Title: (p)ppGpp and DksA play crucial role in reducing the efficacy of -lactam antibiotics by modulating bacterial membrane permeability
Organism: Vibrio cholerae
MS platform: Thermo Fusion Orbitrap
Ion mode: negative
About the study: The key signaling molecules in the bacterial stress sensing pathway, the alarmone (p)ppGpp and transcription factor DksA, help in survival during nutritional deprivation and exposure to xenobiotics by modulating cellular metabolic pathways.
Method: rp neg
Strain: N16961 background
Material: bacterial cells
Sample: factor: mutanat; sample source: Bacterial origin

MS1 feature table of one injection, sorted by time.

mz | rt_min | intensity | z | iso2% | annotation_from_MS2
190.928 | 0.05 | 2.9e6 | 1 | 1 |
146.938 | 0.05 | 2.0e6 | - | - |
336.859 | 0.05 | 9.9e5 | - | - |
224.909 | 0.05 | 5.6e5 | - | - |
207.919 | 0.05 | 4.3e5 | - | - |
241.899 | 0.05 | 3.8e5 | - | - |
308.864 | 0.05 | 3.0e5 | - | - |
197.890 | 0.05 | 2.8e5 | - | - |
102.949 | 0.05 | 2.8e5 | - | - |
188.933 | 0.05 | 1.8e5 | - | - |
386.841 | 0.05 | 1.6e5 | - | - |
144.943 | 0.05 | 1.3e5 | - | - |
352.854 | 0.05 | 1.1e5 | - | - |
189.932 | 0.05 | 9.2e4 | - | - |
123.946 | 0.05 | 9.0e4 | - | - |
335.862 | 0.05 | 9.0e4 | - | - |
153.900 | 0.05 | 8.9e4 | - | - |
338.859 | 0.05 | 8.5e4 | - | - |
199.887 | 0.05 | 8.3e4 | - | - |
103.920 | 0.05 | 8.2e4 | - | - |
420.841 | 0.05 | 7.2e4 | - | - |
324.846 | 0.05 | 7.0e4 | - | - |
297.827 | 0.05 | 6.7e4 | - | - |
145.942 | 0.05 | 6.4e4 | - | - |
191.929 | 0.05 | 6.3e4 | - | - |
321.872 | 0.05 | 6.2e4 | - | - |
349.867 | 0.05 | 5.4e4 | - | - |
104.928 | 0.05 | 3.3e4 | - | - |
155.897 | 0.05 | 2.7e4 | - | - |
214.880 | 0.08 | 4.3e5 | - | - |
472.834 | 0.08 | 4.4e4 | - | - |
186.898 | 0.08 | 4.3e4 | - | - |
168.887 | 0.08 | 2.5e4 | - | - |
136.863 | 0.32 | 3.3e4 | - | - |
187.942 | 0.35 | 6.1e4 | - | - |
132.868 | 0.38 | 1.3e5 | - | - |
134.865 | 0.38 | 7.7e4 | - | - |
134.866 | 0.38 | 4.7e4 | - | - |
148.919 | 0.38 | 3.6e4 | - | - |
209.919 | 0.44 | 2.9e4 | - | - |
192.929 | 0.47 | 1.1e5 | 1 | 40 |
115.921 | 0.47 | 4.2e4 | - | - |
146.923 | 0.49 | 9.7e4 | - | - |
228.960 | 0.49 | 3.2e4 | - | - |
309.857 | 0.49 | 2.9e4 | - | - |
348.859 | 0.49 | 2.5e4 | 1 | - |
116.928 | 0.52 | 7.7e5 | - | - |
243.899 | 0.52 | 1.2e5 | - | - |
256.955 | 0.52 | 8.1e4 | 1 | 5 |
285.909 | 0.52 | 6.5e4 | - | - |
245.895 | 0.52 | 5.1e4 | - | - |
226.909 | 0.52 | 3.9e4 | - | - |
144.923 | 0.52 | 2.8e4 | - | - |
173.926 | 0.52 | 2.8e4 | - | - |
117.928 | 0.55 | 9.0e4 | 1 | - |
114.934 | 0.55 | 3.6e4 | - | - |
112.985 | 0.61 | 2.2e6 | 1 | 1 |
248.961 | 0.61 | 4.9e5 | - | - |
129.976 | 0.61 | 3.1e5 | - | - |
316.948 | 0.61 | 2.8e5 | - | - |
180.973 | 0.61 | 2.5e5 | - | - | C3HF3NaO4-
102.957 | 0.61 | 1.0e5 | - | - |
371.901 | 0.61 | 1.0e5 | - | - |
128.959 | 0.61 | 8.1e4 | - | - |
394.891 | 0.61 | 6.9e4 | - | - |
303.914 | 0.61 | 5.8e4 | - | - |
265.951 | 0.61 | 5.4e4 | - | - |
328.904 | 0.61 | 5.3e4 | - | - |
299.919 | 0.61 | 5.0e4 | - | - |
396.891 | 0.61 | 4.5e4 | - | - |
197.963 | 0.61 | 4.4e4 | - | - |
104.954 | 0.61 | 3.9e4 | - | - |
238.932 | 0.61 | 3.8e4 | - | - |
260.916 | 0.61 | 3.8e4 | - | - |
184.916 | 0.61 | 3.6e4 | - | - |
439.889 | 0.61 | 3.5e4 | - | - |
242.944 | 0.61 | 3.1e4 | - | - |
367.907 | 0.61 | 2.8e4 | - | - |
142.996 | 0.61 | 2.7e4 | - | - |
96.969 | 0.67 | 8.8e4 | - | - |
259.023 | 0.67 | 5.1e4 | - | - |
195.811 | 0.70 | 1.9e6 | - | - |
205.840 | 0.70 | 5.2e5 | - | - |
207.837 | 0.70 | 5.0e5 | - | - |
80.975 | 0.70 | 3.2e5 | - | - |
146.046 | 0.70 | 2.5e5 | - | - | C5H8NO4-
225.897 | 0.70 | 1.8e5 | 1 | 31 |
160.842 | 0.70 | 1.6e5 | - | - |
209.834 | 0.70 | 1.6e5 | - | - |
215.868 | 0.70 | 1.6e5 | 1 | 63 |
162.839 | 0.70 | 1.6e5 | - | - |
82.972 | 0.70 | 1.3e5 | - | - |
92.928 | 0.70 | 8.1e4 | - | - |
161.850 | 0.70 | 7.0e4 | - | - |
163.847 | 0.70 | 6.9e4 | - | - |
197.902 | 0.70 | 6.9e4 | - | - |
221.903 | 0.70 | 5.4e4 | - | - |
94.925 | 0.70 | 5.4e4 | - | - |
135.902 | 0.70 | 5.1e4 | - | - |
164.836 | 0.70 | 4.5e4 | - | - |
127.870 | 0.70 | 4.0e4 | - | - |
164.927 | 0.70 | 3.7e4 | - | - |
170.871 | 0.70 | 3.6e4 | - | - |
168.949 | 0.70 | 3.3e4 | - | - |
187.874 | 0.70 | 3.2e4 | - | - |
224.827 | 0.70 | 3.2e4 | - | - |
222.830 | 0.70 | 3.2e4 | - | - |
196.944 | 0.70 | 2.9e4 | - | - |
136.910 | 0.70 | 2.7e4 | - | - |
257.819 | 0.73 | 1.8e5 | - | - |
255.822 | 0.73 | 1.7e5 | - | - |
125.873 | 0.73 | 6.7e4 | - | - |
259.816 | 0.73 | 6.1e4 | - | - |
265.851 | 0.73 | 5.6e4 | - | - |
221.843 | 0.73 | 5.1e4 | - | - |
267.848 | 0.73 | 3.5e4 | - | - |
119.947 | 0.73 | 3.5e4 | - | - |
187.861 | 0.76 | 9.7e4 | - | - |
219.845 | 0.76 | 6.7e4 | - | - |
189.858 | 0.76 | 6.3e4 | - | - |
229.874 | 0.76 | 4.0e4 | - | - |
275.880 | 0.76 | 3.0e4 | - | - |
132.868 | 0.79 | 6.3e4 | - | - |
134.865 | 0.79 | 3.6e4 | - | - |
207.919 | 0.79 | 2.7e4 | - | - |
122.025 | 0.82 | 4.7e4 | - | - |
93.008 | 0.82 | 4.7e4 | - | - |
163.941 | 0.82 | 2.7e4 | - | - |
258.916 | 0.82 | 2.7e4 | - | - |
194.924 | 0.85 | 4.4e4 | - | - |
299.919 | 0.85 | 2.6e4 | - | - |
235.926 | 0.88 | 8.2e5 | 1 | - |
145.931 | 0.88 | 2.3e5 | 1 | - |
243.899 | 0.88 | 1.7e5 | - | - |
285.909 | 0.88 | 7.9e4 | - | - |
146.923 | 0.88 | 7.9e4 | - | - |
115.921 | 0.88 | 7.5e4 | - | - |
245.895 | 0.88 | 7.2e4 | - | - |
226.909 | 0.88 | 4.6e4 | - | - |
100.933 | 0.88 | 3.7e4 | - | - |
309.856 | 0.88 | 3.1e4 | - | - |
144.923 | 0.88 | 3.0e4 | - | - |
242.888 | 0.88 | 2.6e4 | - | - |
252.916 | 0.91 | 6.5e4 | - | - |
352.854 | 0.91 | 6.0e4 | - | - |
233.931 | 0.91 | 5.0e4 | - | - |
307.856 | 0.91 | 3.7e4 | - | - |
256.955 | 0.94 | 7.2e4 | 1 | - |
241.899 | 0.94 | 2.5e4 | - | - |
101.024 | 1.00 | 3.7e4 | - | - |
420.841 | 1.00 | 2.4e4 | - | - |
239.903 | 1.03 | 1.0e5 | - | - |
257.914 | 1.03 | 4.3e4 | - | - |
93.008 | 1.06 | 4.2e4 | - | - |
221.947 | 1.08 | 3.1e4 | - | - |
122.025 | 1.20 | 4.5e4 | - | - |
303.914 | 1.20 | 4.5e4 | - | - |
228.960 | 1.20 | 2.8e4 | - | - |
207.931 | 1.26 | 3.3e5 | 1 | - |
93.008 | 1.29 | 4.7e4 | - | - |
115.921 | 1.29 | 4.3e4 | - | - |
146.923 | 1.44 | 5.2e4 | - | - |
224.921 | 1.44 | 2.9e4 | - | - |
93.008 | 1.47 | 4.5e4 | - | - |
134.047 | 1.53 | 2.8e4 | - | - |
335.891 | 1.62 | 2.5e4 | - | - |
192.929 | 1.67 | 6.2e4 | - | - |
158.978 | 1.73 | 4.7e4 | - | - |
146.923 | 1.76 | 4.5e4 | - | - |
146.938 | 1.91 | 6.2e4 | - | - |
93.008 | 1.91 | 4.5e4 | - | - |
146.923 | 2.00 | 4.2e4 | - | - |
93.008 | 2.06 | 4.3e4 | - | - |
101.024 | 2.06 | 3.7e4 | - | - |
111.020 | 2.15 | 3.2e4 | - | - |
122.025 | 2.29 | 5.0e4 | - | - |
101.024 | 2.32 | 3.5e4 | - | - |
146.923 | 2.35 | 3.2e4 | - | - |
101.024 | 2.50 | 3.4e4 | - | - |
160.842 | 2.50 | 3.0e4 | - | - |
93.008 | 2.56 | 4.3e4 | - | - |
96.969 | 2.62 | 3.1e4 | - | - |
134.047 | 2.62 | 2.9e4 | - | - |
111.020 | 2.71 | 3.3e4 | - | - |
82.972 | 2.77 | 3.2e4 | - | - |
96.960 | 2.82 | 8.2e4 | - | - |
122.025 | 2.82 | 4.7e4 | - | - |
101.024 | 2.82 | 3.5e4 | - | - |
132.868 | 2.82 | 2.9e4 | - | - |
134.047 | 2.82 | 2.5e4 | - | - |
158.978 | 2.85 | 4.8e4 | - | - |
111.020 | 2.88 | 3.4e4 | - | - |
93.008 | 3.00 | 4.7e4 | - | - |
134.047 | 3.03 | 2.9e4 | - | - |
102.957 | 3.12 | 4.7e4 | - | - |
122.025 | 3.12 | 4.5e4 | - | - |
132.868 | 3.12 | 2.9e4 | - | - |
111.020 | 3.18 | 3.2e4 | - | - |
187.861 | 3.21 | 7.0e4 | - | - |
146.938 | 3.21 | 6.6e4 | - | - |
93.008 | 3.21 | 4.7e4 | - | - |
117.019 | 3.24 | 3.8e4 | - | - |
101.024 | 3.24 | 3.4e4 | - | - |
96.969 | 3.24 | 2.9e4 | - | - |
259.816 | 3.24 | 2.4e4 | - | - |
205.840 | 3.27 | 6.1e4 | - | - |
116.035 | 3.27 | 3.1e4 | - | - |
158.978 | 3.30 | 5.3e4 | - | - |
122.025 | 3.36 | 4.5e4 | - | - |
119.947 | 3.36 | 3.9e4 | - | - |
146.923 | 3.36 | 2.4e4 | - | - |
102.957 | 3.41 | 4.8e4 | - | - |
134.047 | 3.44 | 2.5e4 | - | - |
160.842 | 3.50 | 3.5e4 | - | - |
122.025 | 3.53 | 4.5e4 | - | - |
158.978 | 3.56 | 5.0e4 | - | - |
221.843 | 3.59 | 4.1e4 | - | - |
101.024 | 3.65 | 3.5e4 | - | - |
119.947 | 3.68 | 4.1e4 | - | - |
93.008 | 3.74 | 5.4e4 | - | - |
115.921 | 3.74 | 4.0e4 | - | - |
192.929 | 3.74 | 2.9e4 | - | - |
134.047 | 3.80 | 2.9e4 | - | - |
102.957 | 3.86 | 5.1e4 | - | - |
122.025 | 3.86 | 4.9e4 | - | - |
111.020 | 3.86 | 3.3e4 | - | - |
160.842 | 3.89 | 4.3e4 | - | - |
115.921 | 3.92 | 4.2e4 | - | - |
524.627 | 3.92 | 3.7e4 | 2 | - |
146.938 | 3.95 | 5.7e4 | - | - |
102.957 | 3.97 | 5.1e4 | - | - |
101.024 | 4.00 | 3.4e4 | - | - |
438.584 | 4.03 | 3.7e4 | 2 | - |
93.008 | 4.12 | 5.3e4 | - | - |
122.025 | 4.15 | 4.7e4 | - | - |
115.921 | 4.21 | 4.8e4 | - | - |
122.025 | 4.27 | 5.0e4 | - | - |
134.047 | 4.27 | 2.7e4 | - | - |
595.664 | 4.33 | 8.0e5 | 2 | - |
606.655 | 4.33 | 8.0e4 | 2 | - |
622.120 | 4.33 | 6.5e4 | 2 | - |
158.978 | 4.39 | 6.4e4 | - | - |
584.174 | 4.45 | 3.5e4 | 2 | - |
115.921 | 4.54 | 4.9e4 | - | - |
111.020 | 4.56 | 3.9e4 | - | - |
132.868 | 4.59 | 3.3e4 | - | - |
382.551 | 4.59 | 2.7e4 | - | - |
102.957 | 4.68 | 6.2e4 | - | - |
115.921 | 4.68 | 5.2e4 | - | - |
115.921 | 4.80 | 5.3e4 | - | - |
128.959 | 4.83 | 2.6e4 | - | - |
102.019 | 4.83 | 2.6e4 | - | - |
132.868 | 4.89 | 3.0e4 | - | - |
93.008 | 5.01 | 4.8e4 | - | - |
102.957 | 5.07 | 6.3e4 | - | - |
100.933 | 5.10 | 3.1e4 | - | - |
134.047 | 5.10 | 2.8e4 | - | - |
93.008 | 5.18 | 5.0e4 | - | - |
128.959 | 5.21 | 2.9e4 | - | - |
206.973 | 5.33 | 6.6e4 | - | - |
117.019 | 5.33 | 3.2e4 | - | - |
122.025 | 5.36 | 4.8e4 | - | - |
93.008 | 5.39 | 5.1e4 | - | - |
96.960 | 5.39 | 3.3e4 | - | - |
115.921 | 5.42 | 5.9e4 | - | - |
101.024 | 5.51 | 3.6e4 | - | - |
122.025 | 5.54 | 4.9e4 | - | - |
221.947 | 5.57 | 8.4e4 | 1 | - |
146.939 | 5.60 | 4.8e4 | - | - |
547.064 | 5.60 | 4.7e4 | 2 | - |
130.944 | 5.60 | 3.5e4 | - | - |
96.960 | 5.60 | 3.2e4 | - | - |
93.008 | 5.66 | 4.4e4 | - | - |
115.921 | 5.69 | 6.2e4 | - | - |
93.008 | 5.80 | 5.0e4 | - | - |
122.025 | 5.83 | 4.8e4 | - | - |
115.921 | 5.86 | 6.1e4 | - | - |
93.008 | 5.92 | 5.0e4 | - | - |
117.019 | 5.92 | 3.1e4 | - | - |
139.076 | 6.04 | 2.7e4 | - | - |
102.019 | 6.04 | 2.6e4 | - | - |
183.066 | 6.07 | 8.2e4 | 1 | - | C9H11O4-
115.921 | 6.10 | 5.9e4 | - | - |
93.008 | 6.22 | 5.1e4 | - | - |
122.025 | 6.25 | 4.6e4 | - | - |
117.019 | 6.43 | 2.6e4 | - | - |
122.025 | 6.48 | 4.4e4 | - | - |
116.035 | 6.51 | 2.9e4 | - | - |
93.008 | 6.57 | 4.7e4 | - | - |
190.928 | 6.63 | 6.6e4 | - | - |
115.921 | 6.66 | 7.0e4 | - | - |
116.035 | 6.69 | 2.7e4 | - | - |
101.024 | 6.72 | 3.3e4 | - | - |
100.933 | 6.75 | 3.6e4 | - | - |
141.056 | 6.75 | 2.4e4 | - | - |
134.047 | 6.78 | 3.1e4 | - | - |
122.025 | 6.81 | 4.6e4 | - | - |
158.978 | 6.90 | 8.1e4 | - | - |
117.019 | 6.96 | 3.1e4 | - | - |
102.957 | 7.07 | 7.9e4 | - | - |
146.939 | 7.10 | 3.9e4 | - | - |
168.989 | 7.10 | 2.7e4 | - | - |
100.933 | 7.22 | 4.6e4 | - | - |
100.933 | 7.40 | 5.0e4 | - | - |
93.008 | 7.40 | 4.9e4 | - | - |
122.025 | 7.40 | 4.1e4 | - | - |
130.944 | 7.52 | 5.8e4 | - | - |
146.966 | 7.69 | 1.5e6 | - | - |
182.989 | 7.69 | 3.4e4 | - | - | C3HF6O2-
154.974 | 7.69 | 2.6e4 | - | - |
122.025 | 7.75 | 3.8e4 | - | - |
173.082 | 7.78 | 1.1e5 | - | - |
244.986 | 7.81 | 1.0e5 | 1 | - |
100.933 | 7.81 | 5.5e4 | - | - |
180.989 | 7.84 | 6.4e4 | - | - |
171.066 | 7.90 | 4.9e4 | - | - |
122.025 | 7.99 | 4.1e4 | - | - |
164.927 | 7.99 | 2.9e4 | - | - |
269.103 | 7.99 | 2.5e4 | - | - |
174.956 | 8.02 | 3.1e5 | - | - |
191.946 | 8.02 | 6.0e4 | - | - |
276.992 | 8.11 | 1.5e5 | 1 | - | C6H4F6NaO4-
291.007 | 8.11 | 1.0e5 | 1 | - |
259.934 | 8.11 | 3.4e4 | - | - |
343.140 | 8.14 | 6.0e4 | - | - |
192.989 | 8.17 | 4.8e4 | - | - |
212.996 | 8.23 | 5.5e4 | - | - |
231.006 | 8.23 | 5.2e4 | - | - |
218.986 | 8.23 | 4.5e4 | - | - |
262.976 | 8.34 | 5.0e4 | - | - |
187.098 | 8.37 | 3.9e5 | 1 | - | C9H15O4-
247.001 | 8.37 | 1.4e5 | 1 | 6 |
228.991 | 8.37 | 1.0e5 | - | - |
241.011 | 8.37 | 5.9e4 | - | - | C6H4F7O2-
209.080 | 8.37 | 4.8e4 | - | - |
293.007 | 8.37 | 2.9e4 | - | - |
309.997 | 8.37 | 2.8e4 | - | - |
204.989 | 8.37 | 2.7e4 | - | - |
245.002 | 8.40 | 6.9e4 | - | - |
209.004 | 8.40 | 3.8e4 | - | - |
206.989 | 8.40 | 3.7e4 | - | - |
304.987 | 8.40 | 3.2e4 | - | - |
145.087 | 8.40 | 2.8e4 | - | - |
208.984 | 8.40 | 2.4e4 | - | - |
395.909 | 8.43 | 2.9e4 | - | - |
224.996 | 8.46 | 3.5e4 | - | - |
268.985 | 8.46 | 3.4e4 | - | - |
319.003 | 8.49 | 2.5e4 | - | - |
242.944 | 8.52 | 1.0e5 | - | - |
323.014 | 8.52 | 9.0e4 | 1 | - |
337.029 | 8.55 | 4.0e4 | - | - |
336.993 | 8.55 | 3.5e4 | - | - |
307.003 | 8.55 | 2.4e4 | - | - |
308.998 | 8.58 | 1.9e5 | 1 | - | C7H5F7NaO4-
306.982 | 8.58 | 3.4e4 | - | - |
323.909 | 8.58 | 2.9e4 | - | - |
279.007 | 8.61 | 7.5e4 | - | - |
305.023 | 8.61 | 3.3e4 | - | - |
378.919 | 8.64 | 5.9e4 | - | - |
300.992 | 8.64 | 2.8e4 | - | - |
129.976 | 8.67 | 2.8e5 | - | - |
294.982 | 8.67 | 2.0e5 | 1 | - |
230.986 | 8.67 | 7.8e4 | - | - |
273.017 | 8.67 | 4.4e4 | - | - |
223.000 | 8.67 | 3.9e4 | - | - |
383.015 | 8.67 | 3.2e4 | - | - |
271.001 | 8.67 | 2.5e4 | - | - |
262.992 | 8.70 | 1.0e5 | - | - |
355.020 | 8.70 | 8.4e4 | - | - |
232.986 | 8.70 | 4.1e4 | - | - |
197.963 | 8.70 | 4.0e4 | - | - |
351.009 | 8.70 | 3.6e4 | - | - |
242.986 | 8.70 | 3.4e4 | - | - |
260.997 | 8.70 | 3.1e4 | - | - |
369.036 | 8.70 | 3.1e4 | - | - |
215.922 | 8.70 | 2.8e4 | - | - |
264.992 | 8.73 | 4.4e5 | 1 | 4 |
119.947 | 8.73 | 1.0e5 | - | - |
310.931 | 8.73 | 6.0e4 | - | - |
339.009 | 8.73 | 2.9e4 | - | - |
296.998 | 8.76 | 1.7e5 | - | - |
341.004 | 8.76 | 1.5e5 | 1 | 11 |
289.008 | 8.76 | 3.2e4 | - | - |
311.013 | 8.76 | 2.9e4 | - | - |
469.913 | 8.76 | 2.8e4 | - | - |
252.991 | 8.76 | 2.5e4 | - | - |
286.976 | 8.76 | 2.5e4 | - | - |
201.113 | 8.79 | 8.3e4 | - | - |
248.997 | 8.79 | 5.6e4 | - | - |
368.999 | 8.79 | 5.4e4 | - | - |
238.995 | 8.79 | 5.0e4 | - | - |
401.005 | 8.79 | 4.0e4 | - | - |
292.987 | 8.79 | 3.4e4 | - | - |
269.002 | 8.79 | 2.4e4 | - | - |
246.981 | 8.82 | 1.3e5 | - | - |
102.957 | 8.82 | 1.1e5 | - | - |
310.997 | 8.82 | 5.8e4 | - | - |
240.991 | 8.82 | 4.1e4 | - | - |
104.954 | 8.82 | 3.5e4 | - | - |
327.987 | 8.82 | 3.3e4 | - | - |
